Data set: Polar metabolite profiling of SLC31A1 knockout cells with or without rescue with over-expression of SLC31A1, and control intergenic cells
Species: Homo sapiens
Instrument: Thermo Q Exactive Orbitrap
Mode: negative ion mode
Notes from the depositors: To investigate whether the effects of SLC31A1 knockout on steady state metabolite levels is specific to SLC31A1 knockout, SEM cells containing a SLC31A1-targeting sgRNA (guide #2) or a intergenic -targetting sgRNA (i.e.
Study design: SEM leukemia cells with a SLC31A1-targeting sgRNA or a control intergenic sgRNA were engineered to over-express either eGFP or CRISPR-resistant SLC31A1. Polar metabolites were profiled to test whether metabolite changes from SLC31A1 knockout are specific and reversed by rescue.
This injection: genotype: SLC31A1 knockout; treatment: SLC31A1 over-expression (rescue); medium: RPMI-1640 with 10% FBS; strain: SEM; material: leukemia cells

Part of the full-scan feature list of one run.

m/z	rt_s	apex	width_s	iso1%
394.916	240	2.1e6	21	-
259.963	240	1.5e6	8	-
395.053	240	1.3e6	13	-
231.955	240	1.3e6	3	-
308.960	240	9.1e5	8	-
372.957	241	5.8e5	8	-
197.977	242	3.0e6	11	-
94.996	242	1.7e6	6	-
310.988	242	1.2e6	5	-
153.989	243	3.2e6	17	-
87.996	243	2.6e6	10	-
229.016	245	1.4e6	8	-
214.987	246	3.3e6	21	-
256.974	246	2.8e6	3	-
174.002	246	2.3e6	8	-
261.989	246	1.8e6	8	-
258.012	246	1.6e6	5	-
395.023	248	1.0e6	8	-
394.923	248	4.0e6	6	-
243.985	248	2.0e6	14	-
261.989	248	2.0e6	5	-
310.977	248	1.4e6	11	-
395.941	248	1.1e6	6	-
353.975	250	4.3e6	17	-
233.977	250	2.3e6	4	-
258.004	251	4.1e6	5	-
257.869	251	3.3e6	23	-
94.996	251	3.0e6	8	-
394.751	251	2.6e6	17	-
262.977	251	2.2e6	10	-
226.009	253	3.4e6	6	-
205.974	253	2.4e6	6	-
395.046	253	1.7e6	6	-
230.995	254	2.6e6	8	-
256.974	254	3.8e6	3	-
245.982	254	3.8e6	11	-
198.002	254	3.1e6	10	-
258.028	254	2.4e6	13	-
278.984	254	2.0e6	10	-
259.970	256	3.8e6	10	-
201.021	256	3.6e6	25	-
112.987	256	2.8e6	10	-
259.963	256	1.9e6	5	-
395.941	258	2.9e6	25	-
212.018	258	2.4e6	6	-
241.974	258	1.6e6	5	-
233.981	259	4.3e6	20	-
257.872	259	4.1e6	21	-
305.978	259	2.3e6	19	-
88.105	259	1.9e6	17	-
212.984	261	3.6e6	16	-
262.977	261	2.6e6	12	-
275.013	261	1.6e6	5	-
217.987	262	3.9e6	33	-
262.983	262	3.1e6	7	-
122.007	262	2.5e6	6	-
257.956	262	2.4e6	11	-
226.008	262	2.0e6	8	-
201.002	264	3.3e6	24	-
259.970	264	2.7e6	5	-
395.014	264	2.0e6	5	-
395.053	264	2.0e6	14	-
139.985	266	4.3e6	32	-
228.979	266	4.0e6	5	-
234.970	266	3.2e6	14	-
205.974	266	2.6e6	13	-
178.988	266	2.3e6	10	-
395.008	267	3.0e6	11	-
212.017	267	3.0e6	6	-
229.016	267	2.3e6	6	-
263.991	268	7.1e5	8	-
307.009	269	1.7e6	14	-
156.001	270	3.5e6	6	-
111.994	270	3.4e6	40	-
153.988	270	3.0e6	11	-
78.906	270	2.3e6	17	-
233.976	270	2.3e6	8	-
399.960	271	1.7e6	11	-
174.002	272	3.3e6	24	-
138.991	272	3.1e6	6	-
200.013	272	2.6e6	17	-
91.740	272	2.0e6	17	-
394.763	273	1.6e6	6	-
306.962	273	2.2e6	5	-
395.995	275	2.2e6	11	-
88.106	275	2.6e6	6	-
228.008	275	2.2e6	16	-
258.008	275	2.1e6	11	-
261.625	276	1.3e6	100	-
307.130	276	6.0e5	10	-
177.979	277	3.7e6	8	-
181.992	277	3.6e6	10	-
306.971	277	3.5e6	38	-
214.995	277	3.2e6	17	-
150.002	277	1.8e6	8	-
395.015	278	1.9e6	6	-
261.633	278	1.7e6	102	-
257.869	278	4.3e6	25	-
226.009	278	2.1e6	6	-
78.906	281	1.8e6	8	-
257.960	283	3.9e6	6	-
243.985	283	2.8e6	8	-
306.957	283	1.8e6	5	-
178.987	285	1.9e6	6	-
205.974	286	3.5e6	11	-
134.007	286	3.4e6	24	-
262.983	286	3.3e6	8	-
277.989	287	1.5e6	10	-
310.977	288	2.3e6	6	-
396.002	288	2.0e6	6	-
258.090	289	4.1e6	6	-
226.009	289	2.3e6	6	-
244.007	289	1.7e6	8	-
263.991	289	1.7e6	5	-
395.168	291	2.3e6	12	-
258.011	291	2.1e6	5	-
278.999	291	1.5e6	8	-
257.960	293	3.1e6	8	-
156.996	293	2.9e6	17	-
139.023	293	2.2e6	6	-
261.989	293	2.0e6	8	-
580.986	293	1.6e6	3	-
154.993	294	3.1e6	19	-
228.008	294	2.3e6	13	-
307.128	294	1.5e6	6	-
302.014	294	1.5e6	6	-
88.106	296	3.0e6	16	-
259.970	296	3.0e6	11	-
257.934	296	2.0e6	10	-
259.963	296	1.8e6	11	-
262.977	296	1.5e6	5	-
394.877	297	1.7e6	7	-
241.974	297	2.4e6	8	-
395.995	298	2.9e6	13	-
175.010	299	3.2e6	11	-
229.016	299	3.0e6	11	-
124.987	299	3.0e6	8	-
200.013	299	2.6e6	11	-
278.983	302	3.9e6	21	-
395.046	302	1.5e6	6	-
168.984	302	3.0e6	13	-
226.009	302	2.5e6	15	-
306.962	302	1.9e6	6	-
395.940	303	2.2e6	24	-
580.986	303	1.2e6	8	-
256.974	304	3.7e6	11	-
177.979	304	3.6e6	14	-
335.017	304	1.9e6	6	-
258.007	307	2.7e6	6	-
243.990	307	2.5e6	13	-
225.997	310	3.1e6	5	-
214.987	310	2.9e6	19	-
278.999	310	1.5e6	5	-
201.021	312	4.1e6	21	-
258.004	312	2.7e6	6	-
174.002	312	2.6e6	6	-
263.991	312	2.1e6	5	-
307.000	313	2.7e6	92	-
348.012	313	2.7e6	29	-
258.011	313	2.7e6	17	-
123.986	313	2.4e6	6	-
275.013	313	1.8e6	14	-
395.995	314	3.0e6	25	-
395.015	315	3.1e6	17	-
258.095	315	2.7e6	5	-
306.962	316	2.5e6	6	-
88.105	318	3.8e6	32	-
200.013	318	3.0e6	8	-
225.997	318	3.0e6	5	-
88.107	320	3.0e6	14	-
307.009	320	1.9e6	13	-
394.877	320	1.9e6	10	-
395.008	321	4.2e6	33	-
394.750	321	4.1e6	14	-
124.987	321	2.5e6	6	-
345.001	321	2.5e6	5	-
394.901	321	2.1e6	6	-
226.009	321	1.7e6	14	-
395.023	324	2.1e6	16	-
244.007	324	1.5e6	5	-
262.977	324	1.3e6	8	-
245.982	325	2.6e6	10	-
225.997	326	2.7e6	8	-
156.996	326	2.2e6	13	-
395.168	327	3.2e6	8	-
306.962	327	2.6e6	11	-
257.947	327	2.1e6	3	-
214.987	329	3.8e6	6	-
205.974	329	2.8e6	10	-
124.987	329	2.5e6	8	-
230.995	329	2.4e6	6	-
228.008	329	2.2e6	10	-
259.963	329	2.1e6	8	-
232.993	331	3.5e6	6	-
164.989	331	3.5e6	6	-
112.987	331	2.6e6	8	-
261.989	331	2.2e6	10	-
201.021	331	2.1e6	6	-
345.002	331	2.1e6	6	-
310.977	331	2.0e6	14	-
134.007	332	2.8e6	10	-
258.089	332	2.3e6	8	-
258.999	332	1.9e6	7	-
258.095	332	1.9e6	10	-
243.985	332	1.5e6	6	-
230.008	334	3.4e6	11	-
147.030	334	2.1e6	6	-
241.974	334	1.5e6	10	-
258.020	334	1.1e6	3	-
126.986	335	2.2e6	5	-
394.878	335	1.8e6	5	-
233.986	335	1.6e6	4	-
230.964	337	3.6e6	10	-
196.040	337	2.0e6	27	-
494.891	338	8.8e5	13	-
178.992	339	3.8e6	54	-
148.994	339	2.9e6	41	-
395.008	339	2.1e6	5	-
171.027	339	1.7e6	11	-
122.025	339	1.3e6	46	-
84.331	339	1.2e6	43	-
166.054	339	1.2e6	44	-
395.053	339	9.8e5	5	-
274.006	339	6.9e5	5	-
329.208	340	4.0e6	21	-
813.923	340	4.3e6	6	46
167.005	340	4.3e6	10	-
258.000	340	3.9e6	5	-
273.999	340	2.7e6	10	-
154.996	340	2.6e6	11	-
229.959	340	2.5e6	3	-
394.752	340	2.3e6	7	-
343.967	340	2.0e6	10	-
394.908	340	1.8e6	8	-
396.934	340	1.7e6	4	-
258.090	340	1.7e6	5	-
168.984	340	1.6e6	35	-
156.001	340	1.3e6	6	-
321.001	340	1.3e6	3	-
372.958	340	1.2e6	10	-
106.041	340	1.2e6	29	-
396.002	340	1.1e6	5	-
277.944	340	8.4e5	59	-
275.029	341	3.7e5	10	-
761.967	342	2.7e6	49	-
161.036	342	2.2e6	44	-
330.212	342	8.9e5	14	-
271.046	342	7.2e5	10	-
199.018	343	1.9e6	22	-
314.148	343	1.4e6	16	-
104.035	343	5.7e5	13	-
287.923	343	4.9e5	8	-
318.036	343	3.7e5	13	-
136.040	345	2.0e6	40	-
76.970	345	1.8e6	29	-
255.233	345	1.7e6	36	24
176.056	345	1.5e6	48	-
225.034	345	1.2e6	11	-
780.948	345	1.1e6	32	-
211.010	345	7.1e5	21	-
322.980	345	6.2e5	10	-
84.444	345	5.9e5	11	-
230.019	345	5.6e5	8	-
367.006	345	4.9e5	6	-
84.443	345	4.7e5	6	-
295.987	345	4.2e5	5	-
80.965	346	3.4e6	27	-
246.018	346	1.8e6	24	-
84.332	346	1.5e6	41	-
153.992	346	1.3e6	10	-
366.971	346	1.2e6	66	-
275.029	346	7.6e5	5	-
283.264	346	7.3e5	11	-
96.977	346	7.3e5	17	-
394.878	346	6.0e5	10	-
229.992	346	5.3e5	10	-
274.993	346	5.3e5	3	-
336.021	346	5.1e5	7	-
248.002	346	4.5e5	7	-
306.962	346	4.3e5	5	-
363.017	348	8.9e5	32	-
200.998	348	2.9e6	134	-
245.030	348	1.6e6	27	-
229.977	348	1.3e6	10	-
395.008	348	1.1e6	10	-
247.026	348	1.0e6	26	-
762.966	348	8.7e5	38	-
168.012	348	7.7e5	8	-
218.023	348	6.9e5	22	-
229.010	348	5.9e5	6	-
105.019	348	5.9e5	19	-
472.943	348	4.4e5	12	-
226.145	348	3.5e5	3	-
281.249	348	3.4e5	6	-
317.043	350	1.2e6	32	-
362.975	350	8.2e5	19	-
156.001	350	7.5e5	22	-
231.012	350	3.5e5	7	-
291.008	351	3.5e5	10	-
365.993	351	2.1e6	38	-
187.022	351	2.0e6	36	-
288.918	351	1.8e6	92	-
160.062	351	9.9e5	30	-
247.011	351	9.8e5	34	-
155.046	351	8.2e5	6	-
116.035	351	6.9e5	17	-
271.045	351	6.5e5	12	-
395.015	351	6.5e5	8	-
257.970	351	6.2e5	6	-
395.995	351	5.5e5	6	-
248.019	351	4.6e5	6	-
258.000	351	4.5e5	5	-
293.024	351	4.4e5	3	-
200.026	351	4.4e5	10	-
292.965	351	3.5e5	25	-
396.002	351	3.5e5	7	-
303.045	351	3.4e5	11	-
230.019	351	3.2e5	8	-
272.038	352	3.5e5	13	-
218.028	353	1.8e6	25	-
729.996	353	1.6e6	29	-
274.998	353	1.1e6	33	-
201.088	353	9.5e5	21	-
257.996	353	4.9e5	5	-
325.998	353	4.4e5	13	-
80.012	353	4.3e5	6	-
385.980	353	3.5e5	16	-
583.015	354	9.3e5	6	-
395.941	354	4.6e5	22	-
349.014	354	5.7e5	11	-
425.989	354	4.6e5	8	-
440.971	354	4.2e5	22	-
307.003	354	3.9e5	5	-
216.030	354	3.5e5	6	-
410.960	354	3.2e5	16	-
277.019	356	1.8e6	35	-
153.991	356	7.8e5	10	-
226.145	356	4.1e5	6	-
174.099	356	3.2e5	13	-
275.001	358	9.6e5	25	-
95.014	358	5.5e5	14	-
170.009	358	3.9e5	8	-
123.056	358	3.9e5	8	-
111.020	358	3.3e5	6	-
309.916	358	3.2e5	8	-
131.091	359	2.4e6	36	-
364.999	359	2.2e6	33	-
183.013	359	8.2e5	25	-
275.028	359	5.8e5	11	-
129.019	359	4.3e5	35	-
802.929	359	4.3e5	8	-
98.025	359	4.0e5	49	-
274.006	359	3.4e5	12	-
394.901	359	3.3e5	8	-
293.176	361	1.9e6	70	-
80.780	361	1.2e6	29	-
80.779	361	9.2e5	33	-
154.996	361	6.4e5	14	-
169.008	361	6.0e5	65	-
168.013	361	5.0e5	27	-
209.003	361	4.7e5	46	-
394.916	361	4.7e5	7	-
215.129	361	4.5e5	11	-
136.101	361	4.3e5	10	-
88.988	361	4.1e5	11	-
311.995	361	4.1e5	8	-
267.074	361	3.5e5	8	-
384.976	362	1.4e6	46	-
172.958	362	1.3e6	13	-
583.015	362	1.3e6	4	-
100.986	362	6.1e5	57	-
551.043	362	6.0e5	4	-
170.999	362	5.3e5	6	-
164.072	362	4.5e5	22	-
84.444	362	4.5e5	13	-
480.072	362	4.1e5	19	-
125.036	362	3.5e5	19	-
293.024	362	3.5e5	14	-
120.057	362	3.3e5	6	-
730.995	362	3.2e5	11	-
128.035	364	4.0e6	30	-
593.978	364	3.8e6	32	-
275.029	364	8.1e5	8	-
154.003	364	6.5e5	6	-
116.072	364	5.5e5	19	-
80.891	364	3.8e5	17	-
194.011	364	3.6e5	11	-
90.028	365	1.8e6	49	-
166.015	365	8.1e5	158	-
198.041	365	5.5e5	40	-
122.001	365	4.0e5	22	-
274.993	365	3.8e5	12	-
156.996	365	3.5e5	10	-
464.005	367	1.3e6	38	21
434.128	367	3.9e5	27	-
199.990	367	3.5e5	8	-
156.963	369	8.7e5	25	-
594.981	369	7.6e5	40	-
394.923	369	6.2e5	10	-
153.991	369	5.8e5	25	-
